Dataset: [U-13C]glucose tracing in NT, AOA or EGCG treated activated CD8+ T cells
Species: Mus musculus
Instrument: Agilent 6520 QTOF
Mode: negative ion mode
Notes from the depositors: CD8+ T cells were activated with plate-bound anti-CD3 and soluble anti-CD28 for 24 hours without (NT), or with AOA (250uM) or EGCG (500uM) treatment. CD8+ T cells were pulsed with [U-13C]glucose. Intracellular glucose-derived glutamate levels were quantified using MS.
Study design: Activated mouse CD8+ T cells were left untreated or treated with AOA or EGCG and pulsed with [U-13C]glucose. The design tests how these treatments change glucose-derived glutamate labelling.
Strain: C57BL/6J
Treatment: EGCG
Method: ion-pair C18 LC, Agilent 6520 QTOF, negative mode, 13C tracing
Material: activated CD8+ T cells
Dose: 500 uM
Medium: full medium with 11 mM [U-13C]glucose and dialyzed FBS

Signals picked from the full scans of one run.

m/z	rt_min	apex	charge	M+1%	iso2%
255.005	3.76	1.8e3	-	-	-
189.047	3.76	1.6e3	-	-	-
228.068	3.76	1.5e3	-	-	-
465.021	3.76	1.3e3	-	-	-
182.997	3.76	1.3e3	-	-	-
517.020	3.76	1.2e3	-	-	-
537.026	3.76	1.2e3	-	-	-
177.003	3.76	2.2e3	-	-	-
481.011	3.76	1.9e3	-	-	-
287.005	3.76	1.8e3	-	-	-
229.001	3.76	1.7e3	-	-	-
345.013	3.76	1.7e3	-	-	-
457.015	3.76	1.5e3	-	-	-
511.019	3.76	1.4e3	-	-	-
96.968	3.76	1.3e3	-	-	-
529.019	3.76	1.2e3	-	-	-
431.009	3.76	2.2e3	-	-	-
250.071	3.76	1.5e3	-	-	-
443.013	3.76	1.5e3	-	-	-
192.066	3.76	1.4e3	-	-	-
563.017	3.76	1.4e3	-	-	-
176.010	3.76	1.2e3	-	-	-
285.001	3.77	3.3e3	-	-	-
259.003	3.77	2.9e3	-	-	-
205.048	3.77	2.8e3	-	-	-
305.010	3.77	2.2e3	-	-	-
377.011	3.77	1.7e3	-	-	-
561.021	3.77	1.3e3	-	-	-
587.024	3.77	1.1e3	-	-	-
273.011	3.77	2.1e3	-	-	-
223.008	3.77	2.1e3	-	-	-
413.015	3.77	2.1e3	-	-	-
401.012	3.77	1.8e3	-	-	-
397.011	3.77	1.6e3	-	-	-
503.018	3.77	1.2e3	-	-	-
132.921	3.77	1.2e3	-	-	-
507.020	3.77	1.1e3	-	-	-
569.019	3.77	1.1e3	-	-	-
165.018	3.78	4.0e3	-	-	-
333.011	3.78	2.1e3	-	-	-
